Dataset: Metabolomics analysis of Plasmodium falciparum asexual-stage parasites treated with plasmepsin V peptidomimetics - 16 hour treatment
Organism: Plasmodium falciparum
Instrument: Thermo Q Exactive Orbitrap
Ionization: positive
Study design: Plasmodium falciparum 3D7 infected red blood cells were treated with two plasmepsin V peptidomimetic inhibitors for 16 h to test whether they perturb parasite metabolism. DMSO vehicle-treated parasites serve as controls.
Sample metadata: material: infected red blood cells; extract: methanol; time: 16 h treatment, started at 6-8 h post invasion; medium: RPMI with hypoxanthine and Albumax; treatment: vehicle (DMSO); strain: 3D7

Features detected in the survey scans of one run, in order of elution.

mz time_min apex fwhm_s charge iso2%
199.060 12.33 7.2e4 13 - -
117.068 12.34 2.2e5 14 - -
200.027 12.34 1.3e5 15 - -
154.026 12.34 6.7e4 10 - -
302.564 12.34 6.6e4 8 - -
300.098 12.36 8.5e4 17 - -
327.999 12.36 4.6e4 11 - -
116.079 12.38 4.3e5 15 - -
195.121 12.38 1.5e5 25 - -
342.238 12.38 1.3e5 12 - -
245.185 12.38 1.2e5 63 - -
340.225 12.38 9.2e4 80 - -
336.066 12.38 8.5e4 6 - -
383.216 12.38 7.8e4 9 - -
252.928 12.38 7.0e4 19 - -
148.039 12.38 6.8e4 6 - -
151.096 12.38 6.5e4 17 - -
131.118 12.38 5.5e4 3 - -
116.087 12.39 2.1e5 10 - -
407.165 12.39 5.7e4 12 - -
190.107 12.39 5.6e4 10 - -
445.163 12.39 5.2e4 6 - -
143.081 12.41 2.6e5 13 - -
340.190 12.41 6.7e4 21 - -
305.990 12.41 6.1e4 4 - -
238.070 12.41 6.0e4 9 - -
340.203 12.43 7.5e4 14 - -
158.092 12.43 7.1e4 9 - -
296.051 12.43 5.7e4 6 - -
314.084 12.44 2.9e5 21 1 -
218.112 12.44 1.0e5 18 - -
275.095 12.44 7.8e4 14 - -
212.136 12.44 6.6e4 12 - -
212.060 12.44 6.4e4 13 - -
340.341 12.44 5.2e4 10 - -
497.336 12.44 4.2e4 22 - -
340.041 12.44 3.8e4 17 - -
166.975 12.47 5.3e4 7 - -
202.921 12.49 1.4e5 21 - -
358.918 12.49 5.5e4 10 - -
260.073 12.49 5.4e4 11 - -
815.695 12.49 5.4e4 5 - -
239.127 12.49 4.5e4 16 - -
548.864 12.49 4.5e4 6 - -
387.247 12.49 4.3e4 19 - -
225.131 12.49 4.1e4 8 - -
268.893 12.51 1.4e5 25 - -
238.092 12.51 1.1e5 14 - -
374.857 12.51 7.4e4 22 - -
256.081 12.51 6.1e4 10 - -
402.881 12.51 5.3e4 6 - -
251.164 12.52 7.7e4 9 - -
160.181 12.52 4.1e4 27 - -
428.177 12.56 6.4e4 10 - -
308.885 12.56 5.7e4 17 - -
348.773 12.56 5.4e4 6 - -
162.094 12.59 1.7e5 8 - -
288.101 12.59 1.6e5 12 - -
212.067 12.59 1.0e5 7 - -
215.094 12.59 1.0e5 14 - -
148.039 12.59 7.9e4 6 - -
340.328 12.59 6.9e4 4 - -
235.128 12.59 6.0e4 10 - -
162.929 12.60 1.3e5 26 - -
256.059 12.60 9.5e4 59 - -
137.045 12.60 7.7e4 9 - -
212.033 12.60 5.9e4 25 - -
682.517 12.60 4.5e4 62 - -
476.328 12.60 4.4e4 8 - -
392.287 12.62 8.7e4 4 - -
130.050 12.62 5.6e4 11 - -
277.730 12.62 5.1e4 6 - -
349.766 12.64 1.0e5 7 - -
366.070 12.65 7.4e4 10 - -
195.065 12.65 6.8e4 14 - -
323.109 12.65 6.7e4 13 - -
342.265 12.65 5.6e4 12 - -
147.115 12.65 4.3e4 15 - -
162.101 12.67 2.6e5 6 - -
331.755 12.67 1.6e5 50 - -
162.168 12.67 1.1e5 15 - -
209.165 12.67 1.0e5 23 - -
173.092 12.67 1.0e5 11 - -
353.990 12.67 7.2e4 12 - -
299.064 12.67 6.2e4 10 - -
244.129 12.67 5.1e4 11 - -
248.027 12.68 3.1e5 21 - -
277.082 12.68 1.9e5 13 - -
340.180 12.68 6.8e4 6 - -
327.008 12.68 6.7e4 7 - -
388.052 12.68 6.7e4 12 - -
679.570 12.68 3.6e4 13 - -
175.057 12.70 2.3e5 15 - -
104.070 12.70 2.0e5 68 - -
163.110 12.70 1.5e5 13 - -
235.080 12.70 1.1e5 25 - -
236.112 12.70 9.4e4 14 - -
137.079 12.70 6.4e4 13 - -
415.991 12.70 5.7e4 18 - -
702.494 12.70 5.6e4 15 - -
474.103 12.72 1.9e5 13 - -
153.075 12.72 1.2e5 4 - -
235.117 12.72 1.0e5 70 - -
413.789 12.72 9.8e4 9 - -
302.564 12.72 8.6e4 8 - -
236.072 12.72 7.9e4 14 - -
394.009 12.72 7.0e4 13 - -
239.127 12.72 6.2e4 6 - -
262.140 12.72 4.9e4 5 - -
332.008 12.73 1.0e5 17 - -
146.129 12.73 7.3e4 10 - -
205.067 12.75 2.6e5 21 - -
192.087 12.75 2.2e5 14 - -
429.100 12.75 1.4e5 13 - -
701.491 12.75 1.3e5 20 - -
257.066 12.75 8.6e4 7 - -
227.048 12.75 6.8e4 13 - -
222.112 12.77 8.0e4 5 - -
222.035 12.77 7.7e4 14 - -
451.082 12.77 5.9e4 9 - -
386.137 12.77 5.7e4 7 - -
222.998 12.77 5.3e4 12 - -
123.044 12.78 1.7e5 15 - -
162.163 12.78 4.9e4 7 - -
234.108 12.78 3.8e4 6 - -
91.054 12.78 3.7e4 9 - -
363.154 12.80 3.1e5 13 1 -
278.116 12.80 2.9e5 15 - -
393.168 12.80 1.6e5 15 1 -
147.044 12.80 1.5e5 11 - -
248.112 12.80 1.3e5 14 - -
194.084 12.80 9.9e4 51 - -
191.102 12.80 8.1e4 12 - -
407.116 12.80 7.0e4 8 - -
158.154 12.80 6.4e4 13 - -
212.136 12.80 6.1e4 15 - -
274.910 12.80 5.0e4 3 - -
212.016 12.80 4.6e4 24 - -
100.112 12.81 1.1e5 150 - -
268.104 12.81 1.1e5 72 - -
119.049 12.81 9.6e4 14 - -
201.016 12.81 6.6e4 11 - -
437.132 12.83 1.0e5 17 - -
242.019 12.83 8.1e4 16 - -
445.068 12.83 4.9e4 13 - -
217.068 12.83 4.3e4 5 - -
282.002 12.85 1.1e5 18 - -
221.040 12.85 1.0e5 17 - -
260.020 12.85 6.9e4 12 - -
513.083 12.85 6.8e4 11 - -
264.000 12.85 6.6e4 16 - -
139.018 12.85 6.6e4 11 - -
226.180 12.85 5.5e4 37 - -
455.148 12.85 3.8e4 8 - -
163.060 12.86 4.6e5 15 1 -
212.129 12.86 1.5e5 6 - -
210.097 12.86 9.8e4 9 - -
340.178 12.86 8.4e4 7 - -
182.108 12.86 7.6e4 15 - -
130.966 12.86 6.6e4 15 - -
182.050 12.86 6.3e4 14 - -
347.974 12.86 5.7e4 12 - -
247.016 12.86 5.1e4 7 - -
362.144 12.86 5.1e4 8 - -
342.265 12.86 5.0e4 11 - -
227.212 12.86 4.9e4 5 - -
177.091 12.86 3.9e4 13 - -
160.097 12.86 3.8e4 34 - -
215.052 12.86 3.7e4 16 - -
231.185 12.86 3.7e4 14 - -
370.091 12.88 7.0e4 5 - -
393.311 12.88 5.6e4 9 - -
412.795 12.88 5.2e4 9 - -
209.154 12.88 3.8e4 6 - -
148.043 12.88 3.7e4 6 - -
260.149 12.90 1.8e5 17 1 -
276.195 12.90 9.0e4 39 - -
261.054 12.90 5.2e4 17 - -
181.070 12.90 5.1e4 23 - -
445.163 12.90 3.9e4 11 - -
433.167 12.91 7.9e4 10 - -
193.071 12.91 5.7e4 13 - -
211.133 12.91 3.9e4 7 - -
279.158 12.93 1.7e5 199 - -
318.129 12.93 1.3e5 11 - -
178.107 12.93 7.2e4 15 - -
340.203 12.93 5.5e4 11 - -
596.216 12.93 5.5e4 10 - -
193.143 12.93 4.1e4 28 - -
221.113 12.94 7.2e4 11 - -
225.034 12.94 5.9e4 19 - -
183.065 12.94 4.3e4 8 - -
212.122 12.98 6.8e4 31 - -
250.891 12.98 4.7e4 28 - -
340.314 12.98 4.4e4 10 - -
261.108 12.99 1.1e5 13 - -
156.102 12.99 5.3e4 19 - -
175.107 13.01 1.7e5 16 - -
233.063 13.01 3.9e4 7 - -
196.081 13.03 5.2e4 26 - -
